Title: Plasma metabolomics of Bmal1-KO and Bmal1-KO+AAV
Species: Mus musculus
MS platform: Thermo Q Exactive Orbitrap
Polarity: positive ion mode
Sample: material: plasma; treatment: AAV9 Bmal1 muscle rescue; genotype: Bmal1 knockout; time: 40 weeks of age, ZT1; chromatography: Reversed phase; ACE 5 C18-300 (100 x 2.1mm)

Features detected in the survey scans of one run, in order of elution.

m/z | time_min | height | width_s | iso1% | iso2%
89.507 | 15.41 | 6.7e5 | 1 | - | -
263.236 | 15.41 | 4.6e5 | 3 | - | -
337.272 | 15.41 | 2.7e5 | 3 | 23 | -
225.618 | 15.41 | 1.6e5 | 2 | 29 | -
452.393 | 15.42 | 7.5e5 | 6 | 25 | 4
89.507 | 15.43 | 6.5e5 | 4 | - | -
303.231 | 15.43 | 1.9e5 | 3 | 30 | -
650.437 | 15.43 | 2.1e5 | 9 | 41 | 11
99.014 | 15.44 | 1.6e5 | 17 | - | -
90.507 | 15.45 | 1.8e5 | 2 | - | -
406.747 | 15.48 | 3.8e5 | 47 | - | -
90.507 | 15.48 | 1.8e5 | 2 | - | -
352.320 | 15.49 | 1.4e5 | 4 | 24 | -
560.367 | 15.49 | 1.2e5 | 6 | 32 | -
89.507 | 15.50 | 6.8e5 | 3 | - | -
408.367 | 15.50 | 9.4e5 | 7 | 24 | 5
391.340 | 15.50 | 2.6e5 | 7 | 24 | -
195.122 | 15.50 | 2.3e5 | 9 | - | -
351.282 | 15.52 | 1.3e5 | 19 | - | -
342.277 | 15.54 | 5.4e5 | 21 | 44 | -
407.248 | 15.54 | 1.9e5 | 42 | - | -
89.507 | 15.54 | 7.0e5 | 2 | - | -
90.507 | 15.54 | 2.1e5 | 4 | - | -
453.396 | 15.56 | 1.3e5 | 3 | - | -
279.231 | 15.56 | 7.6e5 | 3 | 22 | -
333.150 | 15.56 | 1.7e5 | 3 | 29 | 47
701.557 | 15.57 | 8.4e5 | 25 | 43 | -
303.231 | 15.57 | 1.3e5 | 3 | 20 | -
251.046 | 15.59 | 1.6e5 | 3 | 13 | -
703.570 | 15.60 | 1.9e5 | 36 | 33 | -
364.341 | 15.60 | 7.8e5 | 7 | 22 | 4
151.096 | 15.60 | 4.9e5 | 8 | 8 | -
347.314 | 15.60 | 2.1e5 | 7 | 28 | -
90.507 | 15.60 | 2.1e5 | 2 | - | -
255.231 | 15.60 | 1.2e5 | 27 | - | -
89.507 | 15.62 | 5.9e5 | 4 | - | -
90.507 | 15.62 | 1.8e5 | 2 | - | -
372.318 | 15.64 | 1.7e5 | 9 | 16 | -
90.507 | 15.64 | 2.0e5 | 3 | - | -
371.314 | 15.66 | 7.1e5 | 9 | - | -
408.367 | 15.66 | 6.0e5 | 4 | - | -
391.340 | 15.66 | 1.6e5 | 4 | - | -
388.341 | 15.66 | 1.3e5 | 9 | 27 | -
90.507 | 15.71 | 2.0e5 | 2 | - | -
400.341 | 15.72 | 6.9e5 | 4 | 25 | -
409.370 | 15.74 | 1.6e5 | 4 | - | -
107.070 | 15.75 | 1.8e5 | 8 | - | -
90.507 | 15.75 | 2.1e5 | 2 | - | -
418.747 | 15.75 | 2.0e5 | 29 | - | -
554.174 | 15.76 | 2.6e5 | 3 | 51 | 41
407.748 | 15.78 | 1.3e5 | 47 | - | -
89.507 | 15.79 | 5.1e5 | 3 | - | -
90.507 | 15.79 | 1.9e5 | 5 | - | -
99.014 | 15.79 | 1.4e5 | 33 | - | -
383.165 | 15.83 | 1.4e5 | 3 | 31 | 42
235.205 | 15.85 | 1.8e5 | 9 | 18 | -
90.507 | 15.89 | 1.8e5 | 4 | - | -
426.356 | 15.90 | 6.8e5 | 5 | 29 | 5
89.507 | 15.91 | 4.7e5 | 5 | - | -
90.507 | 15.91 | 1.8e5 | 3 | - | -
109.022 | 15.92 | 3.2e5 | 13 | - | -
331.283 | 15.93 | 6.8e5 | 3 | 21 | -
313.272 | 15.93 | 3.4e5 | 3 | 24 | -
347.314 | 15.93 | 1.4e5 | 4 | 21 | -
89.507 | 16.01 | 4.6e5 | 33 | - | -
90.507 | 16.01 | 1.9e5 | 8 | - | -
200.164 | 16.02 | 1.2e5 | 4 | - | -
255.231 | 16.03 | 1.7e5 | 5 | 17 | -
226.626 | 16.05 | 1.4e5 | 4 | 40 | -
265.252 | 16.06 | 4.7e5 | 3 | 21 | -
256.262 | 16.07 | 4.8e5 | 4 | 19 | -
90.507 | 16.12 | 1.9e5 | 4 | - | -
337.234 | 16.12 | 1.2e5 | 4 | 23 | -
332.278 | 16.13 | 3.4e5 | 4 | - | -
90.507 | 16.17 | 2.1e5 | 4 | - | -
331.283 | 16.18 | 1.9e5 | 4 | - | -
90.507 | 16.21 | 2.1e5 | 5 | - | -
331.262 | 16.22 | 1.4e5 | 3 | - | -
108.518 | 16.24 | 1.2e5 | 9 | - | -
578.416 | 16.25 | 3.1e5 | 7 | 38 | 9
750.541 | 16.25 | 3.1e5 | 22 | - | -
554.407 | 16.25 | 1.5e5 | 7 | 16 | -
751.545 | 16.29 | 1.4e5 | 22 | - | -
357.299 | 16.31 | 2.9e5 | 3 | 23 | -
744.548 | 16.31 | 1.4e5 | 48 | - | -
140.068 | 16.32 | 5.6e5 | 3 | - | -
574.382 | 16.32 | 2.3e5 | 9 | - | -
335.165 | 16.32 | 2.3e5 | 4 | 24 | -
263.236 | 16.32 | 6.2e5 | 4 | 21 | -
832.580 | 16.32 | 4.2e5 | 17 | 48 | -
337.166 | 16.32 | 3.4e5 | 4 | 20 | 40
376.192 | 16.32 | 1.8e5 | 4 | 28 | -
768.544 | 16.32 | 1.4e5 | 28 | - | -
796.519 | 16.32 | 1.2e5 | 7 | 55 | -
442.406 | 16.33 | 3.2e5 | 94 | 37 | -
811.601 | 16.34 | 7.1e5 | 89 | - | -
830.565 | 16.34 | 1.5e5 | 51 | - | -
120.025 | 16.37 | 1.3e5 | 90 | - | -
282.278 | 16.39 | 2.4e5 | 7 | - | -
90.507 | 16.40 | 2.3e5 | 4 | - | -
768.552 | 16.44 | 1.3e5 | 2 | - | -
90.507 | 16.45 | 1.7e5 | 1 | - | -
768.551 | 16.51 | 1.2e5 | 13 | - | -
90.507 | 16.52 | 2.3e5 | 4 | - | -
90.507 | 16.56 | 2.1e5 | 2 | - | -
331.262 | 16.56 | 2.3e5 | 3 | 23 | -
383.366 | 16.56 | 1.3e5 | 38 | - | -
90.507 | 16.63 | 2.2e5 | 7 | - | -
89.507 | 16.64 | 2.8e5 | 8 | - | -
391.283 | 16.67 | 6.5e5 | 10 | 26 | -
367.334 | 16.68 | 3.1e5 | 17 | - | -
90.507 | 16.71 | 2.2e5 | 2 | - | -
113.017 | 16.71 | 2.0e5 | 125 | - | -
111.522 | 16.73 | 3.0e5 | 127 | - | -
716.520 | 16.73 | 1.4e5 | 16 | 49 | 22
89.507 | 16.75 | 2.3e5 | 18 | - | -
90.507 | 16.75 | 2.0e5 | 2 | - | -
628.193 | 16.75 | 2.8e5 | 3 | 57 | 41
812.610 | 16.77 | 5.1e5 | 105 | 37 | -
335.220 | 16.79 | 1.6e5 | 9 | 22 | -
195.122 | 16.80 | 1.2e5 | 38 | - | -
244.190 | 16.81 | 3.2e5 | 3 | 17 | -
208.169 | 16.81 | 2.1e5 | 3 | - | -
209.153 | 16.81 | 2.0e5 | 3 | 16 | -
211.169 | 16.81 | 1.3e5 | 4 | - | -
90.507 | 16.82 | 2.2e5 | 6 | - | -
408.307 | 16.82 | 2.1e5 | 3 | 28 | -
198.185 | 16.82 | 1.6e5 | 3 | 14 | -
122.547 | 16.83 | 1.4e5 | 12 | - | -
105.042 | 16.83 | 3.9e5 | 13 | - | -
140.068 | 16.83 | 3.7e5 | 15 | - | -
97.076 | 16.83 | 2.5e5 | 23 | - | -
675.674 | 16.83 | 1.8e5 | 4 | 50 | -
171.149 | 16.83 | 1.6e5 | 127 | - | -
123.092 | 16.83 | 1.6e5 | 41 | - | -
112.520 | 16.83 | 1.3e5 | 56 | - | -
165.113 | 16.84 | 1.7e5 | 39 | - | -
678.468 | 16.85 | 1.2e5 | 7 | 37 | -
132.531 | 16.86 | 3.5e5 | 21 | - | -
90.507 | 16.87 | 2.1e5 | 1 | - | -
734.567 | 16.87 | 1.7e5 | 29 | - | -
184.985 | 16.89 | 3.5e5 | 35 | - | -
788.606 | 16.90 | 9.6e5 | 44 | 24 | -
247.166 | 16.90 | 4.1e5 | 40 | - | -
689.557 | 16.90 | 2.2e5 | 11 | 46 | -
101.071 | 16.90 | 8.5e5 | 25 | - | -
778.532 | 16.93 | 1.3e5 | 15 | 55 | -
312.325 | 16.96 | 2.1e5 | 5 | 25 | -
757.555 | 16.96 | 6.0e5 | 15 | - | -
230.139 | 16.96 | 2.0e5 | 33 | - | -
828.550 | 16.98 | 1.7e5 | 6 | - | -
627.533 | 16.99 | 1.5e5 | 10 | 49 | -
131.533 | 16.99 | 8.0e5 | 23 | - | -
109.522 | 16.99 | 4.7e5 | 127 | - | -
90.507 | 16.99 | 2.4e5 | 7 | - | -
88.076 | 16.99 | 1.3e5 | 127 | - | -
724.525 | 17.00 | 2.0e5 | 5 | 49 | -
209.153 | 17.00 | 1.3e5 | 2 | - | -
117.066 | 17.01 | 3.9e5 | 2 | - | -
181.108 | 17.01 | 3.7e5 | 2 | - | -
138.102 | 17.01 | 1.9e5 | 2 | - | -
122.071 | 17.02 | 4.6e5 | 2 | - | -
95.061 | 17.02 | 3.9e5 | 2 | - | -
154.097 | 17.02 | 2.9e5 | 2 | - | -
183.087 | 17.02 | 2.5e5 | 2 | - | -
176.105 | 17.02 | 2.2e5 | 2 | - | -
141.065 | 17.02 | 2.0e5 | 2 | - | -
96.068 | 17.02 | 1.4e5 | 1 | - | -
152.081 | 17.02 | 1.4e5 | 2 | - | -
162.090 | 17.02 | 1.3e5 | 2 | - | -
166.097 | 17.02 | 1.8e5 | 3 | - | -
108.068 | 17.02 | 1.4e5 | 2 | - | -
157.085 | 17.02 | 1.3e5 | 2 | - | -
127.050 | 17.02 | 2.7e5 | 2 | - | -
204.137 | 17.02 | 1.5e5 | 3 | 13 | -
149.082 | 17.03 | 1.0e6 | 3 | 11 | -
138.066 | 17.03 | 7.9e5 | 3 | - | -
115.050 | 17.03 | 7.1e5 | 6 | - | -
167.092 | 17.03 | 6.0e5 | 3 | - | -
112.063 | 17.03 | 5.4e5 | 2 | - | -
137.082 | 17.03 | 4.6e5 | 3 | - | -
149.094 | 17.03 | 4.1e5 | 3 | - | -
165.076 | 17.03 | 4.0e5 | 2 | - | -
154.060 | 17.03 | 2.9e5 | 3 | - | -
94.053 | 17.03 | 2.7e5 | 2 | - | -
202.108 | 17.03 | 8.9e5 | 3 | 9 | -
125.071 | 17.03 | 8.6e5 | 3 | 7 | 3
137.094 | 17.03 | 6.6e5 | 5 | - | -
120.056 | 17.03 | 6.3e5 | 3 | - | -
96.056 | 17.03 | 5.4e5 | 3 | 5 | -
107.060 | 17.03 | 4.7e5 | 3 | 4 | -
220.118 | 17.03 | 2.7e5 | 3 | - | -
97.040 | 17.03 | 1.6e5 | 4 | - | -
74.061 | 17.03 | 1.4e5 | 4 | - | -
161.082 | 17.04 | 6.6e5 | 5 | - | -
126.066 | 17.04 | 6.6e5 | 3 | 3 | -
169.084 | 17.04 | 2.3e5 | 4 | - | -
98.048 | 17.05 | 4.2e5 | 6 | - | -
124.047 | 17.06 | 1.4e5 | 2 | - | -
83.086 | 17.08 | 1.4e5 | 5 | - | -
81.070 | 17.13 | 2.2e5 | 5 | - | -
87.081 | 17.17 | 1.4e5 | 6 | - | -
75.044 | 17.24 | 1.3e5 | 4 | - | -
81.045 | 17.26 | 1.2e5 | 10 | - | -
85.040 | 17.27 | 1.7e5 | 9 | - | -
75.044 | 17.28 | 1.4e5 | 3 | - | -
75.044 | 17.33 | 1.5e5 | 2 | - | -
75.044 | 17.37 | 1.7e5 | 2 | - | -
75.044 | 17.40 | 1.5e5 | 2 | - | -
75.044 | 17.44 | 1.6e5 | 1 | - | -
